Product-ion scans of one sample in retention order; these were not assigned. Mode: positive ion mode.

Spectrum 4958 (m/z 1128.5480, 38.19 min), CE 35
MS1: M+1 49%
1109.6217 : 171; 1108.6550 : 786; 1107.6276 : 2708; 1097.8387 : 377; 1069.6791 : 542; 1068.6448 : 2805; 1067.6304 : 10000; 1066.8038 : 1432; 1065.8008 : 202; 1039.4540 : 370; 999.3994 : 203; 997.6783 : 186; 996.6023 : 540; 995.8258 : 170; 967.3834 : 708; 966.3051 : 2198; 950.5405 : 146; 949.3916 : 224; 948.3505 : 156; 891.4077 : 136; 865.5466 : 183; 837.2324 : 432; 820.3777 : 154; 819.3578 : 316; 788.4672 : 330; 787.4022 : 792; 770.5106 : 164; 769.3948 : 563

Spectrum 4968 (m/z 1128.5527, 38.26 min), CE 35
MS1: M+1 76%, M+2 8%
1109.6730 : 290; 1108.6669 : 963; 1107.6516 : 2646; 1097.6393 : 250; 1069.6687 : 789; 1068.6533 : 4219; 1067.6344 : 10000; 1066.5989 : 1150; 1053.4049 : 213; 1039.6431 : 276; 999.1919 : 307; 997.5549 : 302; 996.5365 : 742; 981.3667 : 680; 967.4177 : 1991; 966.3247 : 5225; 949.3778 : 330; 948.3765 : 298; 916.2850 : 333; 891.4794 : 288; 838.4486 : 237; 837.2365 : 665; 820.3906 : 1080; 819.3926 : 2235; 788.4668 : 461; 787.2551 : 1022; 770.3452 : 222; 769.4225 : 546

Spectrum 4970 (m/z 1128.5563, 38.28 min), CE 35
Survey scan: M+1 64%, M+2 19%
1109.6770 : 326; 1108.5786 : 1489; 1107.6190 : 1306; 1069.6350 : 1086; 1068.6434 : 4922; 1067.6227 : 4658; 1066.8480 : 1088; 1053.4225 : 366; 999.4731 : 408; 996.6539 : 432; 982.3184 : 555; 981.3311 : 1188; 967.3613 : 4221; 966.3085 : 10000; 949.3937 : 586; 948.3608 : 625; 917.4908 : 375; 916.2657 : 697; 892.4275 : 307; 891.4061 : 563; 838.2885 : 311; 837.2755 : 809; 820.4552 : 2324; 819.3484 : 5444; 788.3921 : 750; 787.3221 : 1362; 770.3966 : 424; 769.3642 : 786

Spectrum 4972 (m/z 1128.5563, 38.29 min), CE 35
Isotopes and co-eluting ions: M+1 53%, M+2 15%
1108.6235 : 924; 1107.6558 : 2527; 1097.4995 : 402; 1069.6317 : 795; 1068.6379 : 3667; 1067.6130 : 10000; 1066.5963 : 1189; 1053.3573 : 419; 999.1730 : 475; 996.6704 : 406; 982.4548 : 482; 981.3810 : 1436; 967.4512 : 3562; 966.3392 : 9219; 949.4226 : 445; 948.3727 : 762; 917.4681 : 304; 916.3337 : 630; 892.4517 : 279; 891.5167 : 493; 837.2849 : 707; 820.4176 : 1907; 819.3826 : 5327; 801.5737 : 275; 788.3544 : 410; 787.3047 : 1145; 770.5974 : 289; 769.4506 : 586

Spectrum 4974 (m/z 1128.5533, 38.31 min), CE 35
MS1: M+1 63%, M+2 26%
1109.6278 : 273; 1108.6770 : 949; 1107.6466 : 1447; 1097.5905 : 276; 1069.6835 : 770; 1068.6412 : 2817; 1067.5575 : 6108; 1053.4883 : 264; 999.0865 : 455; 997.5636 : 280; 996.5466 : 402; 982.3822 : 559; 981.3762 : 1791; 967.3491 : 4351; 966.3627 : 10000; 949.3948 : 351; 948.3077 : 622; 917.2900 : 415; 916.3020 : 917; 891.4510 : 500; 838.2157 : 264; 837.2782 : 660; 820.4519 : 2397; 819.3992 : 6182; 788.4621 : 561; 787.3331 : 1013; 770.3682 : 289; 769.3108 : 540

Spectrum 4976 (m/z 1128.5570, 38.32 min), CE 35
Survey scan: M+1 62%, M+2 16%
1108.6653 : 625; 1078.3146 : 371; 1069.6799 : 518; 1068.6844 : 2489; 1067.8127 : 1527; 1066.8739 : 231; 1054.4026 : 259; 1053.4723 : 547; 999.2805 : 542; 982.4222 : 362; 981.3352 : 1744; 967.4349 : 4277; 966.3055 : 10000; 949.4197 : 401; 948.4098 : 588; 917.3490 : 284; 916.3456 : 849; 892.4248 : 238; 891.4137 : 464; 853.2842 : 253; 838.4205 : 190; 837.2834 : 744; 820.4452 : 2585; 819.4402 : 6802; 788.3586 : 447; 787.2761 : 1036; 770.5187 : 280; 769.4389 : 431

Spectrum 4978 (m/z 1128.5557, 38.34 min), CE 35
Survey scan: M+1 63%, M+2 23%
1110.4061 : 213; 1108.7073 : 705; 1107.7181 : 432; 1078.1981 : 318; 1069.8090 : 359; 1068.6956 : 2493; 1067.6578 : 1400; 1066.8059 : 287; 1053.3739 : 402; 999.2224 : 405; 982.3324 : 695; 981.3387 : 1561; 967.4236 : 3992; 966.3661 : 10000; 949.4645 : 453; 948.3589 : 535; 917.3910 : 421; 916.2953 : 769; 892.3627 : 328; 891.3514 : 514; 838.3621 : 209; 837.3474 : 481; 820.4320 : 2703; 819.3345 : 6235; 788.3991 : 352; 787.3243 : 834; 770.3297 : 230; 769.3610 : 421

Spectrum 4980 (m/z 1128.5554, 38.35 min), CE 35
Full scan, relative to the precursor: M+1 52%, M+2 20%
1108.6705 : 665; 1107.6666 : 159; 1078.2701 : 273; 1069.7653 : 456; 1068.6261 : 2264; 1067.6272 : 483; 1053.4938 : 351; 999.3080 : 474; 982.3910 : 686; 981.4185 : 1805; 980.7716 : 158; 967.3658 : 4116; 966.3566 : 10000; 949.5260 : 317; 948.4474 : 615; 930.5964 : 209; 917.2296 : 500; 916.2988 : 937; 892.4862 : 166; 891.4331 : 521; 853.4055 : 171; 837.2050 : 526; 820.3663 : 2876; 819.4015 : 6650; 801.2292 : 146; 788.3717 : 340; 787.2995 : 775; 769.4565 : 388

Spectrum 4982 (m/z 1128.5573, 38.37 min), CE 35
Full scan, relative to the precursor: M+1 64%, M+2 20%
1108.6971 : 583; 1107.6432 : 929; 1078.3220 : 217; 1069.6774 : 341; 1068.6497 : 2249; 1067.5756 : 3545; 1053.4996 : 323; 999.2214 : 341; 982.4740 : 679; 981.3464 : 1824; 967.3529 : 4963; 966.3788 : 10000; 949.3790 : 433; 948.3600 : 771; 917.3782 : 475; 916.3308 : 841; 892.5074 : 309; 891.4371 : 581; 853.2113 : 244; 838.4783 : 275; 837.6647 : 402; 836.9198 : 279; 820.5204 : 3120; 819.3749 : 7803; 788.3850 : 258; 787.2572 : 922; 770.5764 : 205; 769.4003 : 396

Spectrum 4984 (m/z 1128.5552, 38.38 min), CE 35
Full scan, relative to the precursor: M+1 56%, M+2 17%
1108.8097 : 521; 1107.6545 : 539; 1078.2917 : 302; 1069.6765 : 453; 1068.6104 : 1874; 1067.6819 : 2095; 1066.6777 : 374; 1053.4540 : 324; 999.2662 : 333; 982.4159 : 737; 981.3286 : 1780; 967.4431 : 4377; 966.3428 : 10000; 949.4575 : 345; 948.4276 : 700; 930.2352 : 143; 917.2468 : 468; 916.2946 : 632; 892.4999 : 323; 891.4432 : 483; 838.3334 : 218; 837.2305 : 658; 820.4840 : 3228; 819.4105 : 7417; 788.3506 : 285; 787.3136 : 724; 770.4122 : 202; 769.5546 : 188

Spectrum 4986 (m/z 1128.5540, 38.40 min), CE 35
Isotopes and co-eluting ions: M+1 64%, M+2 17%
1108.7096 : 598; 1107.7267 : 980; 1069.6848 : 482; 1068.6744 : 1792; 1067.6224 : 4053; 1066.7372 : 448; 1054.3639 : 287; 1053.4651 : 350; 999.3353 : 314; 996.5958 : 267; 982.4147 : 1026; 981.2729 : 1960; 967.3693 : 4263; 966.3600 : 10000; 949.4628 : 405; 948.3041 : 854; 917.2188 : 433; 916.3439 : 659; 892.4224 : 272; 891.4053 : 486; 838.4084 : 260; 837.3490 : 408; 820.5162 : 2983; 819.3816 : 7148; 801.3309 : 258; 788.3903 : 345; 787.3016 : 530; 769.3362 : 254

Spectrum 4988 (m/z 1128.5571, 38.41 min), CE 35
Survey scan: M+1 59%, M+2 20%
1109.6409 : 276; 1108.6259 : 687; 1078.1620 : 208; 1069.6390 : 396; 1068.6442 : 2024; 1067.6837 : 1185; 1066.9364 : 206; 1053.2717 : 185; 1000.4755 : 188; 999.2794 : 467; 997.5972 : 203; 982.4603 : 992; 981.3048 : 1697; 967.3243 : 4351; 966.3008 : 10000; 949.4440 : 294; 948.5018 : 592; 917.2153 : 428; 916.2640 : 889; 892.4822 : 254; 891.4666 : 429; 837.2345 : 457; 820.5009 : 3010; 819.4139 : 6919; 788.4348 : 260; 787.3899 : 728; 786.7676 : 257; 769.3703 : 203

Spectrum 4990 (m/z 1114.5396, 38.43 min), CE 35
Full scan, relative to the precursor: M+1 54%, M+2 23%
1096.2747 : 320; 1078.3936 : 233; 1040.4495 : 111; 1039.3893 : 415; 985.2307 : 403; 968.3275 : 294; 967.2787 : 702; 953.3958 : 4033; 952.3145 : 10000; 949.3840 : 126; 935.4944 : 381; 934.3253 : 1162; 917.4321 : 264; 916.3810 : 625; 878.4661 : 320; 877.3815 : 470; 853.3700 : 142; 824.2373 : 267; 823.2404 : 641; 806.4470 : 1608; 805.3448 : 4275; 788.3672 : 360; 787.3443 : 1172; 770.5137 : 150; 769.3505 : 475; 627.2982 : 182

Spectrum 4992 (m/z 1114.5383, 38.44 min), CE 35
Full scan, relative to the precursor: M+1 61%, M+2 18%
1097.3315 : 291; 1096.2733 : 290; 1078.2557 : 164; 1060.5139 : 139; 1040.4757 : 189; 1039.4462 : 404; 986.3207 : 152; 985.1628 : 308; 968.2845 : 288; 967.3307 : 922; 953.4205 : 4426; 952.3359 : 10000; 935.3542 : 391; 934.3364 : 950; 917.3406 : 426; 916.2914 : 814; 898.6793 : 148; 878.4432 : 311; 877.4401 : 458; 853.2463 : 186; 824.3141 : 300; 823.3179 : 641; 806.4913 : 1873; 805.3916 : 5029; 788.3959 : 448; 787.3068 : 1146; 770.3982 : 328; 769.3853 : 507

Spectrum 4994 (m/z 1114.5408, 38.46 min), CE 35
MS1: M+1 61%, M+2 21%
1096.4203 : 142; 1079.3469 : 165; 1078.3473 : 119; 1040.4567 : 207; 1039.3658 : 342; 986.3269 : 188; 985.3024 : 306; 968.3624 : 293; 967.2595 : 824; 953.3068 : 4165; 952.2952 : 10000; 949.2162 : 156; 935.4573 : 354; 934.3220 : 779; 917.4879 : 289; 916.2994 : 644; 878.4700 : 249; 877.4752 : 555; 853.4744 : 118; 835.2244 : 133; 824.4209 : 163; 823.2749 : 627; 806.3372 : 1786; 805.3657 : 4180; 788.5380 : 450; 787.3628 : 762; 770.4657 : 268; 769.3985 : 468

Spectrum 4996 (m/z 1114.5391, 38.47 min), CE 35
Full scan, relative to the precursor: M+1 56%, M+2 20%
1096.4010 : 210; 1078.2004 : 182; 1040.3070 : 121; 1039.4028 : 263; 986.4329 : 175; 985.2064 : 376; 968.3778 : 339; 967.3060 : 1085; 953.3173 : 4456; 952.3414 : 10000; 949.4381 : 127; 935.5713 : 285; 934.3324 : 798; 931.4203 : 114; 917.3632 : 373; 916.3407 : 733; 898.3790 : 145; 878.4778 : 245; 877.4565 : 450; 824.3225 : 230; 823.2631 : 656; 806.3793 : 2039; 805.4111 : 4443; 788.3882 : 511; 787.3010 : 944; 770.3187 : 197; 769.3915 : 338; 627.2743 : 156

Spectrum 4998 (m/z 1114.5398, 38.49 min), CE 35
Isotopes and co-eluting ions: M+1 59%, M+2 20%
1096.5281 : 224; 1078.3066 : 194; 1040.0262 : 200; 1039.1868 : 166; 985.3610 : 294; 968.3657 : 415; 967.3182 : 821; 953.3478 : 4688; 952.3433 : 10000; 949.3074 : 161; 935.4906 : 377; 934.4440 : 823; 931.4307 : 112; 917.3477 : 331; 916.3162 : 742; 878.4153 : 203; 877.3418 : 442; 853.3207 : 118; 835.2007 : 114; 824.4758 : 154; 823.2516 : 614; 806.3947 : 1962; 805.4171 : 4861; 788.3705 : 396; 787.3533 : 762; 770.5266 : 220; 769.3413 : 363; 627.6190 : 162

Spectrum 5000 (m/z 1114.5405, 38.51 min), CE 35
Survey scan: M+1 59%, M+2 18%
1096.4384 : 227; 1078.2512 : 135; 1040.4705 : 109; 1039.4163 : 200; 986.2852 : 107; 985.3033 : 359; 968.3944 : 372; 967.3484 : 873; 953.3458 : 3972; 952.3324 : 10000; 949.3165 : 133; 935.3849 : 302; 934.3380 : 858; 917.4719 : 307; 916.3734 : 786; 878.4694 : 140; 877.4229 : 419; 853.2668 : 123; 835.3286 : 134; 824.3173 : 165; 823.3551 : 648; 806.3425 : 1699; 805.3572 : 4653; 788.3564 : 349; 787.3751 : 772; 770.3969 : 233; 769.4313 : 257; 685.4792 : 113

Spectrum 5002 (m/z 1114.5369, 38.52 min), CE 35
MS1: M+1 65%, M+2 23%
1096.3474 : 269; 1078.3177 : 240; 1039.4514 : 341; 1031.3600 : 114; 985.4073 : 325; 968.3137 : 413; 967.2965 : 977; 953.3383 : 4182; 952.3170 : 10000; 935.5397 : 365; 934.3979 : 840; 917.4188 : 367; 916.2957 : 637; 899.5295 : 114; 898.4031 : 122; 878.5830 : 197; 877.4690 : 529; 824.3704 : 189; 823.1909 : 559; 806.4149 : 2300; 805.3913 : 4939; 788.3818 : 410; 787.3185 : 976; 770.4586 : 165; 769.3108 : 331; 627.4222 : 101

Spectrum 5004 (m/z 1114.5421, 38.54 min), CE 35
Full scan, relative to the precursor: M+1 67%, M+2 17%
1096.3512 : 312; 1078.2789 : 199; 1039.4227 : 203; 1030.2115 : 103; 985.2924 : 292; 968.3900 : 427; 967.3331 : 1005; 953.3064 : 4116; 952.3403 : 10000; 935.3152 : 385; 934.2977 : 689; 917.4802 : 374; 916.4773 : 493; 915.8439 : 186; 878.5558 : 156; 877.4530 : 530; 853.2864 : 106; 835.3109 : 152; 824.3962 : 148; 823.2802 : 615; 806.4005 : 1873; 805.3357 : 4673; 788.2925 : 396; 787.3004 : 789; 770.4987 : 172; 769.4072 : 246

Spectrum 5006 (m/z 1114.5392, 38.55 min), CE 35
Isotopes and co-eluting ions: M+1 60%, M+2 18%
1096.3215 : 211; 1094.4536 : 107; 1078.3085 : 199; 1040.5958 : 146; 1039.3763 : 272; 985.3098 : 259; 968.2738 : 414; 967.2981 : 928; 953.3099 : 4036; 952.2883 : 10000; 949.2434 : 147; 935.4243 : 401; 934.3368 : 799; 917.4032 : 225; 916.2825 : 834; 878.4944 : 253; 877.4752 : 522; 835.2612 : 102; 824.2922 : 199; 823.2660 : 510; 810.3881 : 122; 806.4369 : 1862; 805.3544 : 4844; 788.4125 : 349; 787.3467 : 934; 769.3788 : 361

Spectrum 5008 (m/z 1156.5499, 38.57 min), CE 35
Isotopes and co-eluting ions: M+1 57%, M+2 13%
1082.5065 : 169; 1081.3551 : 323; 1028.4193 : 126; 1027.3549 : 349; 1010.3734 : 458; 1009.3033 : 1305; 995.3480 : 3887; 994.3145 : 10000; 977.3424 : 227; 976.4364 : 677; 920.5502 : 306; 919.3044 : 481; 917.4031 : 131; 916.3381 : 401; 866.4408 : 303; 865.3171 : 759; 848.4960 : 2754; 847.3542 : 5825; 829.3928 : 118; 788.3785 : 204; 787.3245 : 547; 770.5266 : 173; 769.3798 : 188; 744.4747 : 132; 609.1965 : 161

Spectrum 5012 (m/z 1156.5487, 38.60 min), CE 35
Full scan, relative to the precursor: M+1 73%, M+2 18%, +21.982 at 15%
1138.1617 : 108; 1102.4438 : 102; 1097.3684 : 181; 1082.3728 : 100; 1081.3710 : 279; 1028.2928 : 112; 1027.2772 : 403; 1010.4266 : 540; 1009.3696 : 1074; 995.4769 : 3774; 994.3052 : 10000; 977.4105 : 260; 976.3635 : 520; 958.3458 : 175; 920.4515 : 224; 919.4264 : 492; 917.1653 : 117; 916.2078 : 231; 901.3667 : 107; 866.3572 : 190; 865.3276 : 598; 853.3610 : 177; 848.3768 : 2815; 847.3671 : 6104; 788.3732 : 148; 787.3547 : 511; 609.1733 : 340

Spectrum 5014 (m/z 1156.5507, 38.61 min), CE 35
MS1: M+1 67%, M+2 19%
1138.4883 : 133; 1097.5364 : 152; 1096.4843 : 126; 1082.5735 : 189; 1081.5861 : 332; 1078.3293 : 132; 1028.3528 : 133; 1027.2827 : 324; 1010.3210 : 692; 1009.2747 : 1127; 995.4296 : 4175; 994.3479 : 10000; 977.4655 : 419; 976.3510 : 518; 958.3256 : 117; 920.5254 : 340; 919.4313 : 552; 916.4576 : 193; 866.4398 : 171; 865.3517 : 631; 848.4584 : 2964; 847.3458 : 6445; 829.3584 : 124; 788.3824 : 202; 787.3664 : 344; 769.4265 : 121; 744.3397 : 124; 609.2906 : 233

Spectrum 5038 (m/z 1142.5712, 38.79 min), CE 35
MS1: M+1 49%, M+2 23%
1125.5046 : 192; 1124.7214 : 217; 1123.8925 : 707; 1122.7251 : 839; 1106.4387 : 217; 1084.6841 : 277; 1083.5801 : 786; 1082.5669 : 1683; 1081.6008 : 215; 1068.5630 : 234; 1067.5809 : 191; 1013.4232 : 316; 996.3719 : 507; 995.3383 : 1027; 981.3376 : 4470; 980.3344 : 10000; 963.5771 : 659; 962.3970 : 1337; 945.4038 : 468; 944.3247 : 1000; 906.5076 : 192; 905.5126 : 341; 851.2706 : 469; 834.3685 : 2378; 833.3320 : 5293; 816.4448 : 359; 815.4196 : 908; 797.4240 : 312

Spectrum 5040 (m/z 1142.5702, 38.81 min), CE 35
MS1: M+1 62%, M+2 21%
1124.5309 : 412; 1123.8199 : 436; 1122.6910 : 784; 1121.9543 : 383; 1106.3833 : 337; 1084.7225 : 261; 1083.5958 : 750; 1082.6053 : 1567; 1081.6122 : 1106; 1067.4596 : 422; 1011.6603 : 186; 996.3600 : 347; 995.3763 : 1238; 981.4080 : 4331; 980.3705 : 10000; 963.5255 : 688; 962.4050 : 1171; 945.4009 : 540; 944.3422 : 797; 905.5095 : 408; 852.3468 : 213; 851.3551 : 410; 834.4968 : 1923; 833.4144 : 5151; 816.3923 : 529; 815.3352 : 1105; 798.5500 : 293; 797.4557 : 570

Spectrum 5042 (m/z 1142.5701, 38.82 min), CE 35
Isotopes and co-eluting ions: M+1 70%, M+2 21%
1124.3849 : 363; 1123.7223 : 276; 1122.7031 : 737; 1107.4810 : 189; 1106.3131 : 237; 1083.5487 : 912; 1082.6757 : 1587; 1081.9988 : 301; 1067.7174 : 267; 1013.3928 : 349; 996.2977 : 399; 995.2957 : 1094; 981.3766 : 4539; 980.3317 : 10000; 963.4369 : 433; 962.4768 : 1125; 945.3763 : 450; 944.3069 : 928; 906.4758 : 290; 905.3370 : 462; 852.2400 : 191; 851.3668 : 566; 834.4795 : 1948; 833.3326 : 4553; 816.3972 : 605; 815.3964 : 1249; 798.5090 : 204; 797.4687 : 524

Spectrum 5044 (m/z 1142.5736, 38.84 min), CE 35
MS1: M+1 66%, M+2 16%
1124.4353 : 427; 1123.6084 : 271; 1122.5663 : 652; 1121.6428 : 179; 1106.3524 : 391; 1083.5448 : 742; 1082.5747 : 1580; 1081.5363 : 656; 1067.3975 : 300; 1013.1863 : 284; 996.3593 : 602; 995.3767 : 1193; 981.3970 : 4307; 980.3469 : 10000; 977.2970 : 192; 963.2856 : 637; 962.2777 : 1331; 945.3671 : 432; 944.3478 : 812; 905.4636 : 421; 852.3413 : 211; 851.3986 : 418; 850.7850 : 187; 834.3767 : 2229; 833.3773 : 5010; 816.3976 : 457; 815.3658 : 1236; 797.4623 : 550

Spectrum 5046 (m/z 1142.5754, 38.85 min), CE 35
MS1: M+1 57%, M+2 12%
1125.3977 : 216; 1124.4667 : 335; 1123.6361 : 283; 1122.5483 : 859; 1084.5934 : 316; 1083.6765 : 712; 1082.6794 : 1667; 1067.4987 : 271; 1014.2644 : 213; 1013.1862 : 365; 996.2867 : 353; 995.3767 : 983; 981.4324 : 3914; 980.4055 : 10000; 977.2927 : 243; 963.5487 : 580; 962.4319 : 1127; 945.4738 : 488; 944.3627 : 790; 926.3821 : 215; 906.5726 : 233; 905.4736 : 580; 851.3217 : 736; 834.5609 : 1836; 833.4355 : 4546; 816.4559 : 576; 815.3359 : 1281; 797.5551 : 479

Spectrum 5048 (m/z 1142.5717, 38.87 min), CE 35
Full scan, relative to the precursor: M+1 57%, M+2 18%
1125.3181 : 252; 1124.3883 : 677; 1123.5660 : 273; 1122.5861 : 628; 1106.4778 : 249; 1084.7141 : 318; 1083.5721 : 851; 1082.5686 : 1674; 1013.3040 : 402; 996.4333 : 372; 995.3445 : 718; 981.3827 : 4148; 980.3652 : 10000; 963.4983 : 504; 962.4780 : 1307; 945.4545 : 451; 944.3969 : 817; 906.5674 : 329; 905.4811 : 512; 852.2819 : 293; 851.3124 : 535; 834.5348 : 1833; 833.4490 : 4214; 832.8479 : 285; 816.3142 : 550; 815.3651 : 1194; 798.3802 : 293; 797.2703 : 524

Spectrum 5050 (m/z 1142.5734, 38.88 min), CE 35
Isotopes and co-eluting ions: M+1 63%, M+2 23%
1124.4226 : 683; 1123.6433 : 480; 1122.7004 : 1062; 1121.5499 : 770; 1106.3521 : 246; 1084.6372 : 343; 1083.5546 : 1067; 1082.6198 : 1909; 1081.5963 : 1589; 1067.3479 : 253; 996.3176 : 329; 995.3185 : 880; 981.3884 : 4021; 980.3171 : 10000; 963.4888 : 564; 962.4633 : 1316; 945.4282 : 332; 944.3590 : 631; 906.4374 : 252; 905.5247 : 323; 851.2523 : 555; 834.4449 : 1931; 833.3910 : 4114; 816.4191 : 551; 815.3160 : 1158; 798.3164 : 232; 797.3891 : 659; 655.2846 : 262

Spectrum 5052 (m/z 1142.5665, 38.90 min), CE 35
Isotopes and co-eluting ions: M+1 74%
1124.4955 : 498; 1123.5900 : 320; 1122.6095 : 840; 1121.6809 : 268; 1106.4998 : 338; 1084.4962 : 419; 1083.6273 : 823; 1082.6598 : 2283; 1081.7169 : 424; 1067.5446 : 257; 1013.3561 : 353; 996.3995 : 325; 995.2712 : 964; 981.4867 : 3806; 980.3690 : 10000; 963.5100 : 555; 962.3978 : 1129; 945.5006 : 356; 944.3522 : 701; 905.5414 : 465; 851.4597 : 418; 834.4427 : 1757; 833.3698 : 4558; 816.4996 : 624; 815.4308 : 1371; 798.5042 : 329; 797.4017 : 514; 655.5519 : 235

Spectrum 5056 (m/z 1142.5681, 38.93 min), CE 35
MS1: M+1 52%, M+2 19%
1124.6614 : 417; 1123.5952 : 804; 1122.6609 : 1310; 1121.7571 : 934; 1084.6809 : 523; 1083.5833 : 1624; 1082.6559 : 3743; 1081.5895 : 2025; 1067.3815 : 244; 996.4655 : 305; 995.3467 : 1240; 981.3538 : 3621; 980.3652 : 10000; 977.4423 : 217; 963.4900 : 447; 962.3710 : 1025; 945.2367 : 206; 944.2988 : 533; 905.4127 : 317; 852.3231 : 270; 851.2250 : 668; 834.5212 : 1825; 833.4357 : 3679; 816.3529 : 504; 815.4034 : 1379; 798.4530 : 345; 797.4666 : 789; 655.5038 : 217

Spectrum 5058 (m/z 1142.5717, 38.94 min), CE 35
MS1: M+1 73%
1125.3085 : 396; 1124.4681 : 442; 1123.6934 : 918; 1122.6108 : 2134; 1121.5696 : 1049; 1112.6511 : 247; 1084.6704 : 859; 1083.5867 : 2322; 1082.5448 : 5137; 1081.5824 : 2905; 1013.4882 : 242; 996.4351 : 384; 995.2805 : 935; 981.3754 : 3914; 980.3326 : 10000; 977.4152 : 266; 963.3295 : 620; 962.3881 : 1198; 945.3790 : 363; 944.3446 : 548; 905.4857 : 497; 851.4532 : 735; 834.3210 : 1873; 833.3577 : 4473; 816.5006 : 509; 815.4518 : 1472; 798.4039 : 327; 797.4094 : 946

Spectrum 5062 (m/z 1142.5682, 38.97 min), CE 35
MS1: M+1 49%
1124.5988 : 704; 1123.6461 : 939; 1122.6365 : 1815; 1121.6442 : 958; 1085.6658 : 254; 1084.6174 : 770; 1083.5985 : 1888; 1082.6007 : 4634; 1081.5565 : 1877; 1014.3285 : 255; 1013.3606 : 388; 1011.5360 : 362; 996.5117 : 335; 995.4403 : 1037; 981.4529 : 3987; 980.4009 : 10000; 963.5205 : 376; 962.4432 : 1066; 945.4135 : 395; 944.3750 : 681; 906.5243 : 268; 905.3580 : 490; 851.2916 : 561; 834.3759 : 1829; 833.4019 : 4709; 816.3986 : 640; 815.3469 : 1241; 797.4733 : 612

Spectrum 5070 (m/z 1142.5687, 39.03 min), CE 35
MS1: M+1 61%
1124.5514 : 324; 1123.7444 : 580; 1122.7450 : 746; 1122.1317 : 358; 1106.3856 : 289; 1084.5680 : 292; 1083.5890 : 728; 1082.6879 : 2476; 1081.6121 : 587; 1013.1843 : 365; 996.4686 : 398; 995.3448 : 992; 981.4371 : 4353; 980.3387 : 10000; 963.5033 : 582; 962.4194 : 1202; 945.4363 : 242; 944.3657 : 804; 906.4596 : 255; 905.4189 : 349; 852.3636 : 275; 851.4175 : 423; 834.4752 : 2206; 833.4183 : 4619; 816.4430 : 389; 815.3727 : 1054; 798.3643 : 443; 797.3246 : 613

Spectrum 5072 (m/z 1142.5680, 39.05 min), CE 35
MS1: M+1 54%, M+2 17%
1124.5293 : 514; 1123.6389 : 486; 1122.6886 : 698; 1121.7039 : 450; 1106.4020 : 231; 1084.6289 : 293; 1083.6029 : 820; 1082.5812 : 2109; 1081.6029 : 1177; 1068.5532 : 210; 1067.4847 : 468; 1013.3829 : 310; 996.3572 : 424; 995.2794 : 1093; 981.3876 : 4714; 980.3380 : 10000; 963.4219 : 608; 962.3859 : 1186; 945.3058 : 397; 944.2931 : 715; 905.4930 : 383; 851.3140 : 822; 834.4423 : 1827; 833.3969 : 4255; 816.4395 : 435; 815.3049 : 1168; 798.4330 : 268; 797.4542 : 534

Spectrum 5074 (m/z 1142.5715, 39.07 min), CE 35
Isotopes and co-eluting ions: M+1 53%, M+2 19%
1124.4764 : 334; 1123.6709 : 400; 1122.7174 : 656; 1121.6731 : 281; 1106.2834 : 183; 1084.6135 : 211; 1083.6095 : 1084; 1082.5963 : 1920; 1081.6667 : 918; 1067.2711 : 367; 1014.3434 : 207; 1013.2516 : 323; 996.5071 : 327; 995.3644 : 804; 981.4359 : 3694; 980.3920 : 10000; 963.4620 : 479; 962.4135 : 948; 945.6219 : 226; 944.4708 : 753; 905.4653 : 374; 851.4227 : 704; 834.4863 : 1639; 833.3303 : 4226; 816.3884 : 454; 815.3811 : 1206; 798.4303 : 334; 797.4612 : 608

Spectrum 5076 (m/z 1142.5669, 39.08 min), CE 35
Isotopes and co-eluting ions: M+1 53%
1124.3530 : 378; 1123.6790 : 427; 1122.6200 : 1078; 1121.5594 : 1102; 1106.2731 : 288; 1084.5865 : 311; 1083.6278 : 984; 1082.6708 : 2159; 1081.6622 : 2490; 1067.4988 : 241; 996.4637 : 410; 995.3303 : 997; 981.3850 : 3916; 980.3142 : 10000; 963.3802 : 544; 962.3989 : 1003; 945.3926 : 376; 944.3369 : 859; 906.3936 : 238; 905.4714 : 409; 851.2029 : 561; 834.4825 : 1876; 833.4022 : 4514; 816.4846 : 583; 815.4293 : 1254; 798.4241 : 212; 797.4388 : 694; 655.5165 : 218

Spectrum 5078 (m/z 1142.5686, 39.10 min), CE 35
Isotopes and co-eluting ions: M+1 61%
1124.3708 : 479; 1123.5850 : 400; 1122.6412 : 917; 1106.1881 : 266; 1084.6776 : 397; 1083.5933 : 898; 1082.6357 : 1814; 1081.7635 : 277; 1067.4938 : 301; 1013.4348 : 221; 996.4812 : 233; 995.3297 : 760; 981.3596 : 4695; 980.3724 : 10000; 977.4840 : 279; 963.3894 : 549; 962.3267 : 1202; 945.2783 : 392; 944.3445 : 888; 905.4495 : 394; 852.3888 : 223; 851.2603 : 682; 834.4478 : 2141; 833.3846 : 4426; 816.4208 : 450; 815.3677 : 1263; 797.5126 : 679; 655.3883 : 230

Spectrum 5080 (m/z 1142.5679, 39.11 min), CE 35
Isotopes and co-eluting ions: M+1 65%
1124.6083 : 403; 1123.7249 : 721; 1122.6436 : 1054; 1121.7080 : 307; 1106.3047 : 259; 1084.6145 : 424; 1083.5754 : 1143; 1082.6268 : 2385; 1081.8260 : 979; 1067.4677 : 270; 1013.3846 : 297; 996.3235 : 372; 995.2855 : 1129; 981.3198 : 4993; 980.3197 : 10000; 963.4879 : 590; 962.4093 : 999; 945.4059 : 302; 944.2643 : 913; 905.4386 : 397; 851.3300 : 480; 834.4536 : 1846; 833.4205 : 4536; 832.7909 : 284; 816.4103 : 537; 815.4115 : 1166; 798.4916 : 475; 797.4327 : 862

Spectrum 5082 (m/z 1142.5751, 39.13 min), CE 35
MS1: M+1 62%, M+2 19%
1124.4115 : 451; 1123.5803 : 583; 1122.5709 : 1284; 1121.6849 : 513; 1106.3358 : 382; 1084.6554 : 493; 1083.6071 : 1305; 1082.5883 : 3296; 1081.5533 : 1289; 1067.5293 : 298; 1013.2220 : 332; 996.4175 : 271; 995.3737 : 880; 981.4120 : 4202; 980.3127 : 10000; 977.3279 : 247; 963.4957 : 415; 962.4412 : 922; 945.4524 : 470; 944.3876 : 845; 905.5092 : 438; 851.4495 : 615; 834.3922 : 1836; 833.3662 : 4514; 816.4609 : 417; 815.4037 : 1148; 798.4578 : 409; 797.4496 : 674

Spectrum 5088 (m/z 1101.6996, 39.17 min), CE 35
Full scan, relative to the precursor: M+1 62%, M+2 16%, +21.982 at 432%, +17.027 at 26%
1084.6809 : 1054; 1083.6105 : 2419; 1081.4664 : 270; 1044.4408 : 683; 1043.4415 : 2959; 988.5453 : 247; 971.4066 : 175; 938.3213 : 255; 937.3879 : 183; 893.4012 : 184; 892.3740 : 1321; 891.3729 : 479; 745.2911 : 332; 666.3493 : 2357; 665.2382 : 10000; 648.3051 : 558; 647.3156 : 2159; 632.4071 : 424; 608.2864 : 219; 607.2502 : 842; 598.4012 : 197; 536.3798 : 341; 514.2781 : 241; 504.2921 : 196; 486.3036 : 761; 485.3118 : 1389; 391.2769 : 351; 339.2086 : 418

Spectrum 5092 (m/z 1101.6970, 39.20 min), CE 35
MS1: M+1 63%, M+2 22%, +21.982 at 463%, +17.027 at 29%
1084.5740 : 1012; 1083.5509 : 2343; 1073.4358 : 246; 1044.3252 : 453; 1043.4397 : 3381; 988.4712 : 422; 938.3407 : 233; 893.3485 : 291; 892.2272 : 1549; 874.3600 : 325; 859.3092 : 381; 834.2972 : 414; 833.5439 : 276; 746.2859 : 319; 745.2366 : 321; 666.2386 : 1863; 665.2493 : 10000; 648.3393 : 713; 647.2663 : 2234; 632.2094 : 511; 607.3130 : 732; 536.2753 : 255; 514.2940 : 227; 504.2125 : 401; 486.2337 : 871; 485.2746 : 1248; 391.1605 : 280; 339.2252 : 479

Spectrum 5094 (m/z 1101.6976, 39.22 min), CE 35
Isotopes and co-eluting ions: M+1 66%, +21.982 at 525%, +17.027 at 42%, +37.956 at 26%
1084.5344 : 1073; 1083.5995 : 1855; 1082.9822 : 524; 1044.4454 : 651; 1043.3593 : 3367; 988.5317 : 398; 970.5046 : 269; 938.3258 : 234; 893.3868 : 368; 892.4764 : 1163; 891.5205 : 471; 859.3328 : 302; 834.4426 : 307; 745.3340 : 286; 666.2549 : 2462; 665.1875 : 10000; 648.2373 : 922; 647.2849 : 1661; 632.3056 : 345; 607.3291 : 706; 598.2317 : 215; 535.9480 : 304; 514.3002 : 251; 504.2248 : 645; 486.2744 : 978; 485.2546 : 1152; 391.2776 : 413; 339.2238 : 414

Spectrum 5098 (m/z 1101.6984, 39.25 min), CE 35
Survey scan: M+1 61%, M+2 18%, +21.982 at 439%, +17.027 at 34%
1084.5676 : 1151; 1083.4971 : 3242; 1044.4214 : 796; 1043.4229 : 3562; 988.4747 : 432; 971.4738 : 231; 937.4387 : 457; 892.3798 : 1200; 891.5314 : 709; 873.9247 : 340; 859.4028 : 327; 834.3733 : 663; 746.4048 : 245; 745.4937 : 294; 666.2644 : 2820; 665.2523 : 10000; 648.3154 : 553; 647.2783 : 2010; 632.2867 : 392; 607.2333 : 1005; 598.4684 : 280; 536.2498 : 247; 514.1627 : 288; 504.3452 : 488; 486.2105 : 1234; 485.2587 : 1123; 391.2492 : 255; 339.1519 : 664

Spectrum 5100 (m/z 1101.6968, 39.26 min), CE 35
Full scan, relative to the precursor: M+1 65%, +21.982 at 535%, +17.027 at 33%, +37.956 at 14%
1084.6527 : 1500; 1083.5077 : 2703; 1044.4277 : 754; 1043.4799 : 3604; 988.4572 : 287; 970.7267 : 219; 939.5005 : 268; 892.4810 : 1759; 891.5813 : 498; 874.1713 : 367; 859.4646 : 267; 834.8058 : 204; 746.0813 : 224; 745.2477 : 444; 666.3043 : 2861; 665.2858 : 10000; 648.3839 : 509; 647.3723 : 2021; 632.3054 : 391; 607.5145 : 739; 598.5339 : 305; 536.3833 : 250; 514.3792 : 365; 508.2566 : 209; 504.3105 : 373; 486.1664 : 1106; 485.2614 : 1652; 339.1969 : 442

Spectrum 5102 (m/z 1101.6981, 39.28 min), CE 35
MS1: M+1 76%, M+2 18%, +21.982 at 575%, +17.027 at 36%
1085.6288 : 345; 1084.6635 : 1262; 1083.5424 : 2455; 1044.4103 : 2233; 1043.4713 : 3213; 893.3381 : 507; 892.4000 : 1593; 891.5876 : 479; 875.4261 : 369; 859.4131 : 320; 835.3497 : 385; 834.2782 : 597; 745.4628 : 510; 667.4026 : 378; 666.2660 : 3547; 665.2480 : 10000; 649.3701 : 253; 648.3290 : 784; 647.2361 : 2242; 633.3357 : 373; 632.3323 : 525; 608.3107 : 311; 607.2659 : 609; 514.2843 : 452; 504.3065 : 486; 486.2655 : 1377; 485.2962 : 1367; 339.2075 : 482

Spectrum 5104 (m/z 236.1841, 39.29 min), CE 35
222.0789 : 6948; 217.0787 : 2922; 216.2563 : 8350; 201.2150 : 2576; 195.2007 : 10000; 140.0680 : 4727

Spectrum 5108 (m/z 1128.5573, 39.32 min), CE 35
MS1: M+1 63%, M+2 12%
1110.5591 : 220; 1109.7482 : 324; 1108.7491 : 907; 1107.8914 : 700; 1078.2783 : 243; 1069.6918 : 944; 1068.6613 : 4548; 1067.6638 : 2151; 1066.7288 : 288; 1053.3428 : 223; 999.4021 : 392; 997.6442 : 272; 996.6320 : 284; 981.3541 : 1162; 967.3400 : 4456; 966.3220 : 10000; 949.3557 : 564; 948.3116 : 552; 916.3251 : 617; 892.5736 : 282; 891.4497 : 494; 838.3149 : 230; 837.3127 : 585; 820.5089 : 2190; 819.4381 : 5986; 788.3776 : 221; 787.2857 : 583; 769.3715 : 258

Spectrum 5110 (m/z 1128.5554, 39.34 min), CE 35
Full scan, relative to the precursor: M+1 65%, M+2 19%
1110.5535 : 190; 1109.6018 : 488; 1108.6417 : 1093; 1098.7440 : 186; 1078.4753 : 229; 1069.6039 : 1110; 1068.6149 : 4551; 1067.8451 : 880; 1066.9769 : 308; 1053.4436 : 279; 1000.3813 : 239; 999.2424 : 477; 997.7244 : 191; 982.3170 : 434; 981.2374 : 1248; 967.3407 : 3904; 966.2844 : 10000; 949.4272 : 377; 948.4092 : 580; 916.4106 : 815; 892.6505 : 287; 891.4362 : 723; 838.4183 : 335; 837.3066 : 536; 820.4584 : 2212; 819.3551 : 4814; 787.3082 : 690; 769.3752 : 327

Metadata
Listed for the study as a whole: Arabidopsis thaliana, blank sample
MS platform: LTQ-FT (Thermo Fisher Scientific)
Sample: tissue: leaf; ecotype: Col-0; genotype: wild-type; organism: Arabidopsis thaliana
Study: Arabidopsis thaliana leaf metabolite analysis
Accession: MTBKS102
